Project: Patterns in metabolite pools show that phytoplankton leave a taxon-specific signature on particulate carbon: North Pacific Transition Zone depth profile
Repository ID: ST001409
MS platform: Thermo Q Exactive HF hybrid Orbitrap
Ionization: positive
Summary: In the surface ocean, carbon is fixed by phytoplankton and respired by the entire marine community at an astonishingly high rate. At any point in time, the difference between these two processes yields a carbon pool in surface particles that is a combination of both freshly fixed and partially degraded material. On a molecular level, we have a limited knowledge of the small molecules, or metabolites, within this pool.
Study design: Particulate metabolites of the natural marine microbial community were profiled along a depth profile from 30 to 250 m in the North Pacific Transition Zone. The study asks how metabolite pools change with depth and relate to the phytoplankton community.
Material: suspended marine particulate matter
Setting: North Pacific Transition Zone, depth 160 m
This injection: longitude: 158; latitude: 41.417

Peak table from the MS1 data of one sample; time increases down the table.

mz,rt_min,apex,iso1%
543.942,11.39,1.3e5,-
126.091,11.39,3.9e4,-
127.050,11.40,6.4e4,-
163.133,11.40,4.9e4,-
731.853,11.40,4.9e4,-
150.051,11.40,4.7e4,-
95.086,11.40,3.6e4,-
108.081,11.40,3.6e4,-
605.892,11.40,3.4e4,-
440.996,11.42,9.6e4,-
206.102,11.42,8.0e4,-
151.087,11.42,6.9e4,-
158.154,11.42,5.8e4,-
313.143,11.42,5.4e4,-
210.087,11.42,5.3e4,-
132.066,11.42,4.5e4,-
180.113,11.42,3.9e4,-
184.108,11.42,3.8e4,-
83.018,11.42,3.6e4,-
251.985,11.42,3.6e4,-
91.095,11.42,3.4e4,-
308.990,11.43,9.2e4,-
257.150,11.43,7.2e4,-
127.062,11.43,4.8e4,-
187.031,11.43,4.5e4,-
309.991,11.43,4.3e4,-
91.030,11.43,3.9e4,-
279.159,11.43,3.8e4,-
146.092,11.45,1.3e5,-
276.093,11.45,7.6e4,-
214.107,11.45,7.1e4,-
399.969,11.45,5.8e4,-
227.541,11.45,5.5e4,-
74.033,11.45,5.1e4,-
198.124,11.45,4.6e4,-
223.987,11.45,4.5e4,-
481.941,11.45,4.3e4,-
137.082,11.45,4.0e4,-
107.061,11.45,3.8e4,-
384.221,11.45,3.7e4,-
76.076,11.46,8.6e4,-
140.047,11.46,5.5e4,-
148.097,11.46,5.4e4,-
289.984,11.46,3.4e4,-
303.119,11.48,1.1e5,-
627.911,11.48,4.9e4,-
249.185,11.48,4.2e4,-
115.059,11.49,1.7e5,-
140.082,11.49,1.2e5,-
126.077,11.49,5.1e4,-
188.092,11.49,4.4e4,-
195.121,11.51,5.2e4,-
150.112,11.51,4.2e4,-
195.088,11.51,4.2e4,-
209.048,11.53,2.0e5,-
157.971,11.53,3.7e4,-
241.155,11.54,9.0e4,-
227.537,11.54,5.5e4,-
123.393,11.54,4.9e4,-
455.961,11.54,4.8e4,-
410.971,11.54,4.7e4,-
228.123,11.54,4.6e4,-
158.981,11.54,4.5e4,-
453.974,11.54,4.4e4,-
135.102,11.54,4.2e4,-
108.081,11.54,3.4e4,-
122.097,11.54,3.4e4,-
310.988,11.54,3.4e4,-
155.082,11.56,6.3e4,-
149.060,11.56,5.4e4,-
109.101,11.56,4.0e4,-
128.082,11.57,1.3e5,-
168.069,11.57,7.9e4,-
125.090,11.57,7.0e4,-
146.129,11.57,5.5e4,-
278.211,11.57,5.4e4,-
124.076,11.57,4.9e4,-
88.051,11.57,4.4e4,-
139.050,11.57,4.0e4,-
199.181,11.57,3.6e4,-
199.014,11.57,3.5e4,-
131.118,11.59,1.5e5,-
143.082,11.59,1.3e5,-
171.076,11.59,7.1e4,-
210.072,11.59,6.0e4,-
383.218,11.60,1.4e5,-
225.207,11.60,1.1e5,-
223.052,11.60,5.7e4,-
333.082,11.60,5.3e4,-
458.971,11.60,5.2e4,-
205.108,11.60,4.7e4,-
216.085,11.60,3.9e4,-
84.045,11.62,1.4e5,-
213.094,11.62,8.2e4,-
228.196,11.62,6.7e4,-
365.207,11.62,6.5e4,-
309.991,11.62,4.1e4,-
194.129,11.62,3.5e4,-
371.187,11.63,1.6e5,-
115.059,11.63,1.4e5,-
337.153,11.63,6.1e4,-
186.107,11.63,3.6e4,-
178.123,11.64,2.3e5,-
276.196,11.64,1.8e5,18
202.107,11.64,1.5e5,-
194.085,11.64,1.3e5,-
564.130,11.64,1.1e5,-
163.098,11.64,7.8e4,-
149.082,11.64,7.3e4,-
253.077,11.64,6.9e4,-
133.059,11.64,5.5e4,-
100.040,11.64,4.9e4,-
151.070,11.64,4.7e4,-
170.118,11.64,3.8e4,-
176.082,11.64,3.5e4,-
413.109,11.66,9.4e4,-
418.160,11.66,8.0e4,-
277.088,11.66,6.8e4,-
160.097,11.66,5.2e4,-
242.223,11.66,4.8e4,-
184.098,11.66,4.7e4,-
374.195,11.66,4.6e4,-
191.093,11.66,4.3e4,-
98.060,11.66,4.2e4,-
128.071,11.66,4.0e4,-
127.070,11.66,3.6e4,-
376.130,11.67,5.4e4,-
442.869,11.67,3.4e4,-
400.244,11.69,1.8e5,26
181.170,11.69,1.2e5,-
172.181,11.69,4.5e4,-
127.062,11.69,4.4e4,-
168.050,11.69,3.9e4,-
74.034,11.69,3.8e4,-
147.977,11.69,3.5e4,-
333.129,11.71,1.8e5,-
204.123,11.71,1.7e5,-
279.001,11.71,1.4e5,-
280.263,11.71,7.9e4,-
225.038,11.71,5.6e4,-
134.118,11.71,4.3e4,-
232.984,11.71,4.2e4,-
111.069,11.71,3.7e4,-
106.087,11.72,1.5e5,-
134.071,11.72,4.8e4,-
733.853,11.72,4.3e4,-
150.051,11.72,3.5e4,-
111.067,11.74,9.6e4,-
193.066,11.74,5.2e4,-
82.053,11.74,3.8e4,-
81.045,11.75,8.8e4,-
210.160,11.77,8.7e4,-
97.001,11.77,3.8e4,-
481.941,11.77,3.5e4,-
213.123,11.78,1.5e5,-
239.139,11.78,1.4e5,-
395.008,11.78,1.0e5,-
86.097,11.78,5.4e4,-
168.077,11.78,5.2e4,-
167.154,11.78,4.7e4,-
137.071,11.78,4.6e4,-
216.123,11.80,2.1e5,-
167.062,11.80,1.3e5,-
139.123,11.80,7.1e4,-
230.140,11.80,6.5e4,-
327.001,11.80,5.9e4,-
142.086,11.80,5.3e4,-
135.067,11.80,5.0e4,-
96.056,11.80,4.9e4,-
190.098,11.80,4.4e4,-
144.102,11.80,4.2e4,-
162.103,11.80,3.7e4,-
414.996,11.80,3.6e4,-
280.999,11.81,8.4e4,-
227.540,11.81,5.9e4,-
710.879,11.81,5.0e4,-
175.098,11.81,4.3e4,-
156.038,11.81,3.5e4,-
139.028,11.83,6.5e4,-
98.060,11.83,4.7e4,-
650.883,11.83,4.5e4,-
216.972,11.83,4.4e4,-
353.207,11.83,4.3e4,-
139.050,11.83,4.1e4,-
287.978,11.83,3.8e4,-
145.076,11.83,3.7e4,-
190.050,11.83,3.6e4,-
167.082,11.83,3.5e4,-
350.017,11.84,1.3e5,-
231.134,11.84,1.1e5,-
356.279,11.84,5.8e4,-
217.107,11.84,5.0e4,-
193.108,11.84,3.8e4,-
103.956,11.86,1.7e5,-
138.055,11.86,8.8e4,-
167.093,11.86,7.2e4,-
167.050,11.86,6.6e4,-
126.076,11.86,5.3e4,-
313.143,11.86,5.1e4,-
309.991,11.86,4.8e4,-
